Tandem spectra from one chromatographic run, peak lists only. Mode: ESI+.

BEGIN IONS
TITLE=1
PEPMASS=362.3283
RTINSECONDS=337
105.0317 39
132.0954 50
153.0495 34
162.1082 100
163.1169 46
175.0520 36
185.1356 55
188.8574 31
198.2120 31
227.2482 42
250.9351 34
254.2902 35
270.2751 97
271.2849 47
298.3053 51
300.2809 62
308.2453 29
314.2932 57
344.3164 36
345.2621 29
357.2271 44
359.3699 44
END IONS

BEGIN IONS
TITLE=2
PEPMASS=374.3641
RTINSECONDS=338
102.0857 34
104.9909 28
157.0779 29
178.0206 33
228.2330 25
229.1085 34
258.9977 25
264.1169 25
268.2623 32
308.0323 20
312.3203 89
313.3245 51
314.3261 24
317.1354 26
326.3530 31
333.1232 24
351.3366 25
354.3263 32
356.3477 33
359.1135 37
372.2500 21
374.3629 100
END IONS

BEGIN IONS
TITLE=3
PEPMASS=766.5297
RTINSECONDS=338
226.9505 16
339.9116 15
349.1807 12
352.3188 11
355.2744 17
369.8816 15
399.8634 11
424.0858 11
424.8154 12
431.9143 12
433.9593 14
437.1912 100
438.1966 31
439.2022 14
461.8638 16
491.4314 11
516.2683 11
602.8592 14
626.7687 14
696.2963 12
700.7026 11
709.3449 15
END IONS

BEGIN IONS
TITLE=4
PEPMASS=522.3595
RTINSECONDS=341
62.9593 16
69.9810 17
85.8939 22
104.0980 30
180.9636 30
184.0663 100
184.1437 25
296.9089 16
305.0024 19
337.1009 16
338.6552 29
339.2998 19
355.2450 22
359.0311 21
391.3484 17
403.9723 18
437.1738 16
461.1466 16
461.2534 17
470.5204 27
479.8184 20
503.1001 19
END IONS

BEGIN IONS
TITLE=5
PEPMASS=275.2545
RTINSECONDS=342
118.0133 29
145.0155 16
146.0573 17
159.0591 48
160.0661 29
161.0854 26
172.0718 23
173.0762 44
175.1073 15
176.9366 23
203.0081 17
247.1143 15
255.9586 22
272.1933 18
273.1971 100
END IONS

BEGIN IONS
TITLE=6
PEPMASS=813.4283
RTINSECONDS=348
184.0595 27
197.9710 26
212.9665 24
243.0122 31
265.9564 25
267.1843 25
331.9981 26
362.9311 27
396.3419 30
399.2176 83
400.8860 28
423.8477 28
437.1102 25
437.1994 100
492.9669 30
500.2735 27
525.1660 25
556.3638 28
584.8092 30
613.8356 25
617.8397 25
702.7542 34
END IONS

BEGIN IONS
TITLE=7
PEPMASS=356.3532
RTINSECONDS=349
75.0341 24
100.9830 30
102.0857 22
106.0801 29
107.0791 27
111.0051 25
136.9255 28
163.0762 25
232.9307 22
235.0733 23
250.2736 30
264.2655 25
269.2926 22
316.2996 30
319.2006 28
339.3284 29
340.3389 24
341.2368 38
354.1313 26
354.3394 32
354.7456 25
356.3505 100
END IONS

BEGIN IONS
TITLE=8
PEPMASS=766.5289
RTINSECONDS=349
143.0146 24
158.9561 21
202.9513 20
212.9724 24
264.2688 20
288.9269 44
296.7676 22
317.7839 27
338.2977 23
346.2422 19
349.2771 19
350.2073 22
376.3221 20
417.0800 19
437.1914 100
451.2059 64
451.2869 23
452.2114 32
455.3194 20
548.7878 21
573.3958 20
627.5257 19
END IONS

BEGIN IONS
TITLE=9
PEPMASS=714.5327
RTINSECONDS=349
158.9987 32
184.0758 32
189.9114 40
205.1396 44
263.1928 43
301.1812 38
313.1779 92
320.2820 33
331.1795 50
368.2111 40
377.8790 33
399.0678 47
399.2132 83
400.2205 63
408.2171 34
437.1842 100
438.1984 39
472.1390 39
565.2971 34
588.3028 42
690.7578 40
692.7829 43
END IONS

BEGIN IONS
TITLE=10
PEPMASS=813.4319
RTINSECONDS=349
132.9389 38
133.0742 35
147.9871 46
313.1864 32
355.0613 45
374.0753 44
396.3424 46
397.3329 42
399.2193 100
400.2188 68
428.8762 41
434.9086 43
435.9631 50
437.1794 67
496.2059 40
544.8426 33
614.6001 41
659.7556 32
700.7969 73
701.0708 46
736.7282 34
769.4850 39
END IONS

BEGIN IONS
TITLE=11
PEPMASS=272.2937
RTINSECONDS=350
93.9308 86
116.8985 60
120.9230 21
149.0662 96
158.1833 86
159.0674 100
160.0643 67
170.0654 37
172.0687 88
214.2083 100
243.8785 75
254.2760 93
257.0833 58
270.3123 86
END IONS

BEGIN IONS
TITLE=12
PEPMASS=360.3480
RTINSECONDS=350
77.8926 11
106.0844 12
149.0176 12
150.1079 11
162.9950 13
165.0845 11
171.1361 10
192.0809 15
194.8983 11
216.0379 9
228.8917 10
233.0431 11
254.2855 14
272.2950 14
298.3074 100
299.3136 21
307.2471 10
316.9511 11
340.3484 12
357.3737 9
358.3611 26
360.3434 50
END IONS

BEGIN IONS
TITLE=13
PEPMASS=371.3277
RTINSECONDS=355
107.0870 20
116.0227 18
116.0613 21
121.0589 26
138.9564 19
148.0310 22
150.1079 22
198.9609 21
200.1976 25
229.1059 18
244.2986 20
248.8724 26
286.0164 21
298.2611 18
301.9248 22
312.3226 100
322.3048 27
323.1412 21
324.3242 37
325.3247 19
331.2129 20
333.1638 19
END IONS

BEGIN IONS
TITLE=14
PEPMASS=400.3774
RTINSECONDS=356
88.0723 25
102.0979 21
111.0744 28
115.0815 21
123.9523 19
134.0678 19
135.0741 20
238.1185 27
250.9353 23
256.8666 21
288.2209 20
296.2884 29
336.3226 79
337.3290 20
338.3359 100
339.3500 19
341.3676 19
353.1627 23
381.3605 30
382.3596 19
398.3598 72
400.3736 75
END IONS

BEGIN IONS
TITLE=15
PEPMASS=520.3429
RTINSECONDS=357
156.9782 18
170.9618 16
172.0666 18
180.1026 17
184.0689 100
185.0687 30
207.0935 16
236.1667 16
245.1136 16
253.9921 17
277.7489 20
316.2821 17
324.8811 17
327.0975 19
337.0931 22
343.1299 21
404.9319 19
412.1945 19
438.1887 17
471.1974 20
481.0867 17
520.3358 16
END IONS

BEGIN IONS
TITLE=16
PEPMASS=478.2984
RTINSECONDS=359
135.1111 33
145.0947 25
188.0327 30
194.9622 24
208.9415 27
216.0556 29
224.9090 28
229.8953 26
260.0940 29
288.0148 23
308.1616 24
308.8640 27
337.2722 100
337.2951 28
339.2811 55
341.0350 26
343.1656 31
357.2422 25
361.2242 29
364.9850 33
367.3149 26
475.2658 23
END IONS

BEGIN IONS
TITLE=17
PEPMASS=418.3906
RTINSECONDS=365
82.0940 11
102.0839 8
119.0793 8
132.0963 16
209.1201 10
214.9139 9
216.0880 9
252.9218 12
276.2625 10
291.1400 9
294.3121 10
312.3216 100
313.3259 44
314.3007 8
342.9892 9
356.1567 10
356.3499 24
356.3958 10
358.3623 11
372.8612 9
401.3787 9
418.3882 42
END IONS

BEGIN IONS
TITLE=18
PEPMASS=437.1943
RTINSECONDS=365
132.0986 28
156.9734 23
184.0723 42
198.2487 27
210.1275 37
227.0746 26
238.9422 33
266.2687 26
282.1099 34
284.2896 32
299.9057 26
313.2012 24
325.8793 35
342.3353 100
342.3631 38
369.8592 29
396.3481 59
398.2306 34
431.6545 23
434.3804 43
435.3038 31
435.3805 26
END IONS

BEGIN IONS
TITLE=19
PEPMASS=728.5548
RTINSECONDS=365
94.0583 16
129.9782 13
133.0768 12
184.0735 29
263.1902 18
288.9155 15
302.8831 15
313.1750 12
345.0150 12
352.3058 15
352.3275 14
396.3430 17
397.3417 12
398.3457 13
399.2175 100
400.2170 31
401.2220 15
421.2315 12
439.1685 13
544.4770 11
666.4861 19
714.4420 13
END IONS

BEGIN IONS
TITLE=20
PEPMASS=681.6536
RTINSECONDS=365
109.8450 26
155.0649 22
158.9564 22
173.8225 28
211.1302 30
250.1734 27
276.9177 25
288.9309 26
347.2804 22
352.3178 100
353.3206 26
375.2430 24
396.2915 25
437.1779 24
472.7541 22
480.8736 27
484.8037 27
526.7734 23
534.2749 23
549.0826 29
561.2093 28
609.4188 22
END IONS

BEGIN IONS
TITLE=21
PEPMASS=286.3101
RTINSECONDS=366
106.9697 11
130.0190 23
153.1285 10
158.9188 14
159.0618 13
160.9619 15
162.0061 9
172.0710 26
172.9475 17
173.0705 23
174.9312 27
181.8318 7
184.0687 27
185.0763 23
223.8006 26
225.0644 20
229.0727 22
235.7759 19
269.2867 19
284.1956 27
284.3231 18
286.3067 100
END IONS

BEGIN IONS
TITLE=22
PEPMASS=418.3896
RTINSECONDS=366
119.0836 6
146.1149 6
154.0557 6
158.1222 6
173.1071 5
194.1355 6
218.9960 7
252.8997 5
256.2574 11
285.0045 5
287.0840 6
298.9865 8
312.1036 5
312.3229 100
313.3240 16
314.3254 8
338.3366 6
356.3489 38
357.3523 5
358.3593 11
400.3788 11
418.3887 63
END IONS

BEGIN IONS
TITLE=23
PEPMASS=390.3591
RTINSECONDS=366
104.0614 13
132.0953 32
148.0988 20
150.0129 13
153.1236 14
162.1063 13
166.0948 15
172.9553 14
268.2885 23
271.8655 13
283.2774 15
293.1805 17
298.3083 100
299.3095 36
310.3241 16
342.3313 39
343.3281 17
343.3556 16
344.9707 16
354.2182 13
370.9045 20
390.3534 50
END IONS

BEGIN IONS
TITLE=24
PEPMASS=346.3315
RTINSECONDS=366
113.0586 22
118.0632 29
118.0805 21
122.0789 17
137.0608 25
139.1066 27
140.9500 24
150.1262 18
152.9292 21
163.1096 19
174.9838 14
192.1916 18
232.1333 15
266.2810 16
284.2929 20
293.1736 25
298.3069 100
298.3573 29
299.3129 85
300.2883 23
326.3535 21
346.3285 21
END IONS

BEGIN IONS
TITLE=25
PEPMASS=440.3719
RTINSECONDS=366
125.1226 24
166.0833 24
189.0136 17
214.9139 19
219.0962 22
250.9702 19
295.2519 21
338.3586 18
357.1487 13
368.8803 20
369.1861 19
380.3436 10
382.3601 15
401.3573 5
404.3402 26
414.8329 14
422.3388 23
438.3309 23
438.4309 12
440.3678 100
END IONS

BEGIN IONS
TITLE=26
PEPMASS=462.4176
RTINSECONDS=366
119.9188 20
190.1230 15
235.1989 14
254.1288 17
268.2951 13
275.1031 14
280.1851 13
287.1986 16
297.1077 18
305.9517 21
312.1317 15
313.3209 17
345.2146 16
355.0874 21
356.3495 100
357.3465 17
357.3768 20
373.2608 19
400.3762 54
401.3732 14
440.3200 17
462.4118 81
END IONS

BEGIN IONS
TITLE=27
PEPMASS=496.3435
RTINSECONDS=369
87.8688 19
104.0977 15
158.9586 18
167.8104 22
184.0673 100
185.0727 30
220.9283 16
257.0513 19
258.1114 16
297.3368 31
313.1829 17
323.9635 14
335.8520 17
357.1365 22
366.2171 20
382.1880 19
386.0600 18
391.7884 16
404.4793 26
435.8384 23
478.1713 21
493.3028 16
END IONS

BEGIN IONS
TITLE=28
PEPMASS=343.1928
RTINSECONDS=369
88.0666 9
95.0758 9
110.0638 9
118.0813 15
119.0790 10
122.0771 10
133.9732 10
140.0347 9
140.9521 9
154.0430 8
154.9902 11
171.0579 9
179.9903 11
207.0933 8
241.2723 9
285.1617 8
292.2981 8
298.3057 100
323.2262 9
324.1497 11
328.3085 11
328.3350 10
END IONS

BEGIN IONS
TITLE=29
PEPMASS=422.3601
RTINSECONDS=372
106.9715 19
150.0247 21
151.1037 27
167.1692 21
219.0764 29
221.8726 26
223.0893 20
258.9495 26
261.9419 21
289.0249 19
295.2546 24
319.1969 29
327.1367 20
331.2120 20
339.1780 25
354.3371 22
358.3670 22
360.2979 29
379.1369 17
419.2704 20
420.1817 17
422.3541 100
END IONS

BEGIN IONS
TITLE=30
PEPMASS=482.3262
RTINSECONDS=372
95.0816 30
135.1155 47
180.9203 39
181.1238 43
198.9828 29
232.1175 67
248.8685 35
252.2382 39
267.1518 27
285.2793 29
310.3128 36
334.2932 35
339.2843 39
339.3136 30
341.3055 100
342.2996 55
344.9402 31
386.2241 40
393.3098 28
435.2321 42
466.3036 30
479.2508 32
END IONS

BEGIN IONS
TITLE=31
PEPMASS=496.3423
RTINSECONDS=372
104.1044 19
110.9694 15
150.0539 19
167.0715 13
180.0223 22
184.0665 100
185.0635 15
188.9119 13
188.9803 11
212.2413 16
244.0523 13
258.1049 13
266.8722 16
276.1626 17
305.9265 12
313.2638 14
343.1873 10
392.9824 11
412.3032 13
433.8345 13
436.8233 17
437.1809 16
END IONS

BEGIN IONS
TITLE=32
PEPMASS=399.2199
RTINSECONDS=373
102.0847 25
103.0884 8
119.0771 8
146.1094 9
153.0448 8
161.0249 8
176.9896 7
180.9528 8
210.9556 8
214.1357 8
214.9400 8
228.9640 14
248.0756 9
283.2584 8
296.2679 8
327.1697 7
328.2358 8
338.3411 100
339.3437 54
340.3536 13
382.3675 14
383.3636 8
END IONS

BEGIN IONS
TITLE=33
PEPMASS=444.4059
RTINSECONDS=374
109.0643 21
128.9458 16
132.0967 20
148.0188 23
158.9613 16
253.7355 15
338.3385 100
339.3459 32
340.3633 15
358.2321 17
382.3646 16
383.3739 27
384.8341 14
411.2744 17
413.2376 17
419.1687 18
422.8211 22
425.2013 16
426.3871 19
427.1892 18
441.3474 16
444.4026 90
END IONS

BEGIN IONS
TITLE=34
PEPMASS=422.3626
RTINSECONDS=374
129.0092 6
144.0566 7
150.0177 7
162.9317 11
172.0381 9
178.9459 6
218.1195 9
232.1878 7
246.9770 8
279.1004 8
284.2820 8
328.9211 9
344.9854 8
358.3603 7
366.3093 7
367.1818 9
372.3619 9
387.1444 9
418.9642 6
419.2650 10
420.2643 8
422.3577 100
END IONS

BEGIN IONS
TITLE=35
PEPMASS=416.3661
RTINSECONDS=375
97.1357 27
132.0963 50
136.9258 27
157.0757 26
187.0738 35
228.9654 43
242.1916 28
256.2581 97
278.8944 28
292.3016 25
300.9161 25
310.6677 25
313.1906 25
324.3224 100
325.3255 63
325.9259 25
328.3260 35
331.2146 25
349.2332 26
356.3474 25
368.3485 58
398.3775 28
END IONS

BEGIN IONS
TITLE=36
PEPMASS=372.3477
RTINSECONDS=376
93.0632 11
99.0372 13
100.0794 12
101.9009 10
104.0674 10
118.0800 13
132.0962 9
200.1665 9
215.1675 10
246.2051 9
263.2287 11
270.2766 9
301.9659 11
312.3233 42
320.8560 13
324.3224 100
325.3209 16
327.3136 9
349.1437 9
354.3339 12
355.8186 11
356.2353 12
END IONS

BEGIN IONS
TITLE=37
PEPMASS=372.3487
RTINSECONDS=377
96.0855 11
102.0818 9
104.0593 12
106.0927 13
111.1122 11
118.0896 10
122.0742 11
133.0813 12
154.9486 9
179.0469 11
180.9495 12
217.9196 10
230.8829 10
272.8898 11
312.3262 16
324.3220 100
325.3263 34
326.3372 22
326.9970 13
332.2308 9
354.3286 18
354.3347 10
END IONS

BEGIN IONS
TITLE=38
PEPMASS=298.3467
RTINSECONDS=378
90.1062 34
115.0474 15
121.0982 25
135.0001 31
139.0924 30
145.0780 14
156.1642 24
158.1830 60
159.0567 24
172.0745 19
184.0707 35
184.2030 30
185.0681 5
186.2144 84
187.2152 28
213.2021 33
252.9153 31
298.3428 100
END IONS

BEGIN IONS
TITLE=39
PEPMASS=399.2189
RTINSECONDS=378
110.0514 12
150.1078 10
160.0719 13
219.0989 12
237.9957 10
250.9290 10
254.7601 12
261.1058 10
277.8916 10
283.2600 75
284.2557 10
296.2921 10
301.1747 12
312.3289 10
338.3373 100
339.3422 26
340.3478 33
352.3107 10
352.3593 10
356.3516 11
380.4169 10
382.3622 11
END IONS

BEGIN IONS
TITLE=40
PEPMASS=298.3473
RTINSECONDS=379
115.0452 45
130.0598 44
149.0201 60
154.9384 45
158.1796 86
159.0616 35
172.0693 45
176.0195 9
181.0544 52
181.0999 65
184.0652 43
186.2232 43
187.2097 30
211.0635 54
220.1751 57
236.8951 49
265.0264 52
281.2815 43
282.0261 22
298.3442 100
END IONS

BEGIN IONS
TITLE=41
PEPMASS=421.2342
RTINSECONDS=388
102.0857 21
123.1141 18
123.9301 17
146.9742 41
203.0392 30
221.0499 73
224.0563 20
229.0573 19
247.0642 17
297.0009 17
312.3316 21
315.1790 18
316.0733 19
321.1421 100
322.1495 18
327.3385 18
378.2158 18
387.0929 20
387.1595 17
395.1945 17
419.2752 56
421.2308 65
END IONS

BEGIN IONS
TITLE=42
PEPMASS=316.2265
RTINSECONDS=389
90.0023 21
140.8411 16
149.0516 18
159.0619 100
160.0693 23
162.0499 43
171.0216 20
172.0662 18
174.0479 22
186.0897 19
188.0644 20
198.0663 9
200.1016 18
214.1144 24
224.1099 19
249.0634 21
289.2281 16
297.1655 18
298.1905 26
299.1924 22
314.1344 19
316.2233 84
END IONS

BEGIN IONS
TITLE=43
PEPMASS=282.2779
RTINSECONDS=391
97.0568 59
105.0602 61
110.9695 80
111.1142 68
114.0825 40
131.0736 84
135.1133 79
136.9255 77
140.0371 52
147.1074 72
149.0164 64
149.1123 52
150.1612 57
169.0317 100
175.1388 63
198.1811 85
221.9557 83
222.9845 59
236.1055 69
238.8710 45
240.2700 49
254.1061 53
END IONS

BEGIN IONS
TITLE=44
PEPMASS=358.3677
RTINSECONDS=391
102.0857 27
106.0776 45
106.0946 17
107.0847 31
109.0953 17
163.0726 21
179.2198 18
180.9365 18
212.2327 15
275.2477 15
283.0190 15
291.0919 16
291.8358 16
305.2068 21
314.3350 18
324.0495 24
331.2086 21
338.3366 23
340.3520 100
341.2356 22
341.3818 42
356.3491 24
END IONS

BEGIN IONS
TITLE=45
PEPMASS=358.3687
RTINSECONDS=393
102.0876 17
106.0781 16
112.0408 18
129.1195 21
135.1085 17
146.1724 19
163.0658 16
186.2142 19
232.2052 22
239.1014 17
260.9348 19
266.9305 17
282.0020 22
294.3081 16
312.0956 18
312.2151 18
313.1227 19
315.3340 18
340.3516 49
341.3487 29
341.8872 16
358.3641 100
END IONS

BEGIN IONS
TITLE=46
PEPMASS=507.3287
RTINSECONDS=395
104.0976 21
120.9578 22
154.1243 20
161.0018 29
181.0835 21
185.0730 34
200.1322 22
217.1122 29
220.9251 20
238.9476 25
256.2574 22
277.1718 24
284.9196 31
291.1561 27
295.1895 31
324.1423 26
349.1764 24
381.2975 32
451.4936 28
461.2675 29
462.1796 21
507.3245 100
END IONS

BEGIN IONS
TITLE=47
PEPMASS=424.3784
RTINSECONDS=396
119.0769 34
132.8838 25
144.0611 31
147.1098 19
150.1271 34
172.0795 29
184.0650 21
220.9408 31
256.1558 31
289.1806 17
297.0556 27
308.9686 34
313.1935 22
357.1404 31
358.8908 34
368.1501 32
375.3308 34
387.1475 30
390.6787 27
417.2222 28
421.2673 33
424.3764 100
END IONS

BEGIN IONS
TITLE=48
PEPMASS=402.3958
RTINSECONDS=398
276.9870 4
340.3536 100
341.3585 27
342.3672 7
347.6620 4
384.3818 11
385.3824 6
402.3932 74
END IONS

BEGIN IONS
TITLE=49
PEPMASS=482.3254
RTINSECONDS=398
120.9865 14
132.9803 14
152.8946 15
173.2169 14
184.0787 14
194.0799 19
197.0737 17
203.0876 17
227.2004 19
232.1088 14
267.2758 19
268.2948 14
278.2300 16
285.2741 25
298.2230 15
303.1218 17
327.8069 15
337.1042 17
341.3018 100
342.3093 24
349.1772 18
479.3735 24
END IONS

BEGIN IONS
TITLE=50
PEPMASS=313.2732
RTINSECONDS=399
131.0009 81
149.0177 78
151.0600 53
161.0959 76
210.9595 58
216.9983 86
230.9789 100
238.1584 81
242.9227 22
245.2227 73
247.1332 56
253.0102 39
253.0324 53
254.2840 75
272.2985 73
279.1833 59
296.3226 75
298.3330 97
299.1170 88
END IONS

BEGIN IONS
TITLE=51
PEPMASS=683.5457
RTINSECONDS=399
156.9858 19
158.9989 20
159.1294 15
253.1210 16
288.9137 16
313.1798 17
351.9076 19
352.1054 17
352.1353 16
353.2646 100
354.2661 15
366.1415 21
379.1956 20
399.2130 55
401.2128 17
413.8728 16
433.1103 16
469.9978 16
522.8624 26
527.2891 17
530.1253 17
575.9051 22
END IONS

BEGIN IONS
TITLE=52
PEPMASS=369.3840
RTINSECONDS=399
109.0996 41
121.0938 40
130.9986 28
131.8859 37
133.0882 25
148.1107 32
166.1241 45
175.1495 39
195.1401 39
198.9607 23
216.0176 34
223.0421 34
265.8758 24
266.1353 46
279.1667 29
324.3251 100
325.3242 28
331.2053 25
349.2292 29
352.2996 30
352.3519 25
353.1852 23
END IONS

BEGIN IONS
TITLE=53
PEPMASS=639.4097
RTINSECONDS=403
129.0565 17
157.1204 16
262.9091 17
281.1713 15
301.1338 18
302.1422 17
309.7562 15
348.1146 15
353.2523 15
354.2664 15
357.1595 17
358.2733 19
359.1701 16
365.1989 18
371.2029 16
377.2647 15
385.1969 18
393.0894 27
394.2262 14
424.9057 15
637.3075 26
639.4081 100
END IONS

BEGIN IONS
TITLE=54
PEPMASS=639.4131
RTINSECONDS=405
145.1212 17
184.0657 20
188.0601 15
189.1640 17
230.8649 26
299.0140 18
314.3394 17
335.1530 14
337.1008 21
346.6799 22
353.2591 16
354.2893 17
369.2319 22
378.2318 17
471.2498 17
484.7905 21
501.1606 19
526.1707 23
581.2352 27
582.2281 16
584.2334 17
639.4067 100
END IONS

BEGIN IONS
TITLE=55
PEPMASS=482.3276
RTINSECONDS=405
109.0915 15
117.0881 13
123.1144 10
141.1273 11
155.0080 17
155.1071 10
175.1550 13
216.0602 12
217.0045 12
228.2335 13
242.2196 12
255.2211 11
282.1000 11
295.2384 11
306.1467 10
310.3062 21
311.3099 10
341.3004 100
342.3085 20
389.7994 10
423.3290 12
442.8999 12
END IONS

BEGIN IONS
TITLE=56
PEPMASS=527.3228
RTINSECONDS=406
147.1102 12
154.1274 12
169.0400 12
177.1063 12
184.0693 63
185.0737 12
185.9788 12
189.0356 12
199.9923 16
205.1943 13
211.1257 35
247.2000 21
277.1861 14
357.1884 66
358.1889 32
371.2611 14
381.2589 69
382.2622 27
386.1862 12
430.8326 12
441.2768 12
527.3192 100
END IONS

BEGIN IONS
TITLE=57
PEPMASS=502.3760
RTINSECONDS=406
120.9561 30
132.0758 31
153.1224 47
165.0882 31
171.1349 44
177.0666 41
178.1059 30
196.1088 41
200.1527 33
200.1974 100
241.2174 30
247.2016 46
291.2317 72
293.2624 30
303.2434 31
341.3002 80
353.2627 31
371.1653 30
396.7354 40
443.2618 32
462.2668 63
485.3079 37
END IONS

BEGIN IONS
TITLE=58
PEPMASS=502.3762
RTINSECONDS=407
107.9597 17
121.0585 18
133.0824 25
165.0849 56
195.1178 15
200.1962 100
233.0619 20
235.1593 19
247.2000 56
248.2075 17
252.2642 16
289.1712 19
291.2300 65
305.9100 14
325.0575 16
390.1804 14
392.2109 14
413.8976 15
441.3018 16
462.2625 24
471.1810 15
502.3731 19
END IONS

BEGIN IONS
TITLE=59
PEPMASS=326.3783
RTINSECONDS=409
49.0108 16
98.9797 25
119.0794 18
130.1505 11
161.0450 12
162.9138 15
172.0145 19
174.9205 15
184.2005 18
186.2163 100
189.0735 19
189.9665 26
197.0067 13
203.8027 8
246.0209 18
309.8753 16
309.9419 18
324.7952 13
END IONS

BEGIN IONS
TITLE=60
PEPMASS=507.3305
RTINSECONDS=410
169.0085 19
184.0671 33
205.0771 16
220.0806 21
266.1677 21
297.2205 17
313.1866 27
322.8582 21
334.7448 18
341.3179 25
343.2909 22
344.8741 16
380.2849 19
381.1622 19
381.2865 22
405.1842 16
429.2984 17
429.3287 21
501.3515 16
505.2391 19
505.3599 24
507.3230 100
END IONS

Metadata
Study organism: Bacteria
Acquired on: maXis
Run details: medium: artificial sputum medium; health: cystic fibrosis; method: maXis LC-MS/MS; material: bacterial culture
Project: CF sputum bacterial isolates
Tags: Cystic Fibrosis isolates
